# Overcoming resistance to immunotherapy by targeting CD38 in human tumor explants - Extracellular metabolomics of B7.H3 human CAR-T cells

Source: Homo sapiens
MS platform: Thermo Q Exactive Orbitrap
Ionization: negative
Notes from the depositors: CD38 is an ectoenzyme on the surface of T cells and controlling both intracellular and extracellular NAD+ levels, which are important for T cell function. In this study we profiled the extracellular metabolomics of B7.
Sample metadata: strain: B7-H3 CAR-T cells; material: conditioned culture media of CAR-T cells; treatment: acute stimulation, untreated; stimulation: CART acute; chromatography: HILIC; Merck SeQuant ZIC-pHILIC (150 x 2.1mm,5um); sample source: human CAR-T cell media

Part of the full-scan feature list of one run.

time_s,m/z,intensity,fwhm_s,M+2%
498,344.064,2.4e5,7,-
498,376.049,2.2e5,13,-
499,258.982,6.7e5,13,-
499,480.153,4.1e5,8,-
499,166.034,3.3e5,10,-
499,179.018,3.2e5,13,-
500,80.917,1.9e6,5,-
500,245.114,1.2e6,10,-
500,363.073,4.1e5,9,-
500,451.126,3.5e5,10,-
500,346.117,3.4e5,7,-
500,97.004,3.2e5,14,-
500,380.088,2.3e5,13,-
501,78.919,2.4e6,5,-
501,370.140,9.6e5,9,-
501,363.022,6.8e5,14,-
501,345.103,6.6e5,21,-
501,181.079,4.3e5,10,-
501,494.119,2.9e5,12,-
501,380.100,2.8e5,12,-
501,361.097,2.6e5,7,-
501,396.095,2.3e5,35,-
502,350.089,6.3e5,10,-
502,114.031,6.1e5,20,-
502,142.917,5.3e5,6,-
503,495.115,1.3e6,12,-
503,381.084,9.4e5,13,-
503,294.082,4.4e5,14,-
503,365.083,4.2e5,8,-
503,370.014,4.1e5,9,-
503,437.074,3.8e5,9,-
503,373.069,3.4e5,9,-
503,391.116,3.3e5,6,-
503,364.971,3.3e5,7,-
503,178.844,2.7e5,8,-
503,372.012,2.5e5,8,-
503,290.990,2.5e5,6,-
503,362.026,2.1e5,10,-
505,272.943,1.5e6,10,-
505,270.945,1.4e6,9,-
505,207.068,9.2e5,13,-
505,163.061,7.1e5,12,-
505,140.919,6.6e5,10,-
505,224.940,5.6e5,9,-
505,189.004,3.8e5,65,-
505,280.977,3.3e5,7,-
505,252.883,2.5e5,8,-
505,180.842,2.5e5,8,-
505,254.881,2.3e5,9,-
505,286.045,2.3e5,12,-
505,389.168,2.2e5,7,-
506,212.056,1.7e6,10,-
506,284.048,1.2e6,10,-
506,258.945,7.7e5,13,-
506,260.943,7.0e5,8,-
506,226.938,6.0e5,14,-
506,176.817,6.0e5,9,-
506,222.764,5.6e5,13,-
506,239.030,5.0e5,6,-
506,304.679,4.0e5,9,-
506,224.762,3.9e5,13,-
506,282.975,3.8e5,6,-
506,122.072,3.2e5,8,-
506,353.035,3.1e5,21,-
506,366.969,3.0e5,7,-
506,206.071,2.8e5,10,-
506,109.040,2.6e5,12,-
506,108.045,2.6e5,7,-
506,302.681,2.4e5,8,-
506,246.947,2.1e5,5,-
507,354.108,2.2e6,6,-
507,219.175,3.5e5,78,-
507,180.812,3.1e5,10,-
507,128.983,2.7e5,33,-
508,135.023,1.3e6,11,-
508,331.053,8.8e5,8,-
508,246.964,5.3e5,10,-
508,264.932,4.4e5,13,-
508,429.068,3.6e5,6,-
508,127.076,3.1e5,6,-
508,220.766,2.9e5,9,-
509,269.013,2.1e6,13,-
509,199.804,1.4e6,10,-
509,178.815,8.4e5,9,-
509,242.950,6.0e5,11,-
509,244.948,5.3e5,10,-
509,268.017,5.2e5,8,-
509,144.030,5.1e5,28,-
509,334.991,5.1e5,10,-
509,316.980,4.7e5,10,-
509,266.001,4.6e5,14,-
509,266.930,4.4e5,9,-
509,317.108,4.3e5,9,-
509,333.068,3.6e5,6,-
509,157.011,3.0e5,6,-
510,195.810,2.1e6,10,-
510,214.955,1.7e6,8,-
510,216.953,1.6e6,9,-
510,321.043,1.2e6,7,-
510,192.988,1.1e6,9,-
